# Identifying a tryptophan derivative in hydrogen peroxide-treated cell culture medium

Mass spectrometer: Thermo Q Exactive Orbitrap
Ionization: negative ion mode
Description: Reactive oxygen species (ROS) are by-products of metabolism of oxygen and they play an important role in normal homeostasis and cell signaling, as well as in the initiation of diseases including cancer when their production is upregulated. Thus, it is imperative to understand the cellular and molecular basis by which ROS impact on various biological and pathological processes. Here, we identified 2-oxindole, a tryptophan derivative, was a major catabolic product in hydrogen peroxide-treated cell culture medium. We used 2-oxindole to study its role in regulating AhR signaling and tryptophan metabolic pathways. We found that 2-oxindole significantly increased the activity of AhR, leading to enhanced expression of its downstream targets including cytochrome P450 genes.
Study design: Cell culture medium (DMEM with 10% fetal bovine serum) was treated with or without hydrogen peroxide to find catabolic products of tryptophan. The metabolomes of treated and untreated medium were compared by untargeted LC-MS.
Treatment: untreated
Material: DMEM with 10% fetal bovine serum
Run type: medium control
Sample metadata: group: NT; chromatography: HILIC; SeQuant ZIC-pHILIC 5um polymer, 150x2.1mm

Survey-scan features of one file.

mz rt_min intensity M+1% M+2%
822.580 2.78 4.1e4 - -
166.061 2.80 2.2e5 - -
792.543 2.80 2.0e5 36 -
67.029 2.80 2.0e5 - -
315.291 2.80 1.9e5 - -
225.186 2.80 1.8e5 - -
818.559 2.80 1.3e5 - -
238.084 2.80 9.8e4 - -
281.122 2.80 9.1e4 - -
239.129 2.80 8.1e4 - -
388.156 2.80 7.2e4 - -
219.088 2.80 7.2e4 - -
307.155 2.80 7.2e4 - -
181.072 2.80 6.6e4 - -
205.109 2.80 6.5e4 - -
190.081 2.80 6.4e4 - -
212.057 2.80 6.4e4 - -
153.066 2.80 6.3e4 - -
335.223 2.80 6.2e4 - -
766.525 2.80 6.2e4 - -
188.082 2.80 6.0e4 - -
249.089 2.80 5.8e4 - -
209.154 2.80 5.4e4 - -
83.038 2.80 5.2e4 - -
244.120 2.80 5.0e4 - -
239.201 2.80 4.5e4 - -
109.060 2.80 4.4e4 - -
203.076 2.80 4.0e4 - -
258.100 2.80 3.9e4 - -
108.047 2.80 3.8e4 - -
120.214 2.80 3.8e4 - -
297.244 2.83 1.8e5 - -
271.228 2.83 1.4e5 - -
269.212 2.83 1.3e5 - -
270.244 2.83 1.1e5 - -
213.186 2.83 1.1e5 - -
251.202 2.83 1.1e5 - -
299.259 2.83 8.9e4 - -
91.039 2.83 8.0e4 - -
319.228 2.83 7.6e4 - -
313.239 2.83 7.1e4 - -
385.179 2.83 6.5e4 - -
764.510 2.83 6.1e4 - -
763.563 2.83 6.0e4 - -
125.899 2.83 5.2e4 - -
227.139 2.83 4.3e4 - -
249.149 2.87 1.0e5 - -
311.223 2.87 6.7e4 - -
280.265 2.87 6.5e4 - -
244.137 2.87 6.5e4 - -
197.154 2.87 6.3e4 - -
295.155 2.87 5.5e4 - -
315.254 2.87 5.3e4 - -
148.052 2.87 4.8e4 - -
265.108 2.89 1.9e5 - -
185.154 2.89 1.5e5 - -
269.140 2.89 9.7e4 - -
241.072 2.89 8.0e4 - -
220.146 2.89 7.4e4 - -
134.864 2.89 5.3e4 - -
385.166 2.92 2.0e5 - -
205.159 2.92 6.4e4 - -
187.133 2.92 6.2e4 - -
241.144 2.92 6.0e4 - -
289.145 2.92 5.8e4 - -
597.306 2.92 5.5e4 - -
227.068 2.92 5.3e4 - -
222.078 2.92 4.9e4 - -
135.044 2.92 4.6e4 - -
211.133 2.92 3.8e4 - -
298.145 2.95 1.2e5 - -
253.144 2.95 1.1e5 - -
215.970 2.95 8.1e4 - -
599.322 2.95 6.7e4 - -
105.059 2.95 6.3e4 - -
169.123 2.95 5.5e4 - -
203.057 2.95 5.3e4 - -
480.310 2.95 5.2e4 - -
124.059 2.95 5.1e4 - -
478.295 2.95 4.8e4 - -
286.047 2.95 4.8e4 - -
213.149 2.95 4.1e4 - -
351.218 2.95 4.1e4 - -
195.088 2.95 4.0e4 - -
365.140 2.95 3.7e4 - -
464.315 2.95 3.6e4 - -
83.010 2.97 4.3e4 - -
280.132 2.97 3.8e4 - -
333.198 3.03 1.0e5 - -
155.107 3.03 4.9e4 - -
139.070 3.03 4.6e4 - -
134.865 3.03 4.3e4 - -
311.186 3.03 3.8e4 - -
305.127 3.03 2.9e4 - -
227.122 3.05 1.2e5 - -
582.343 3.05 9.5e4 - -
498.291 3.05 6.6e4 - -
173.118 3.05 6.2e4 - -
436.284 3.05 5.8e4 - -
230.997 3.05 5.0e4 - -
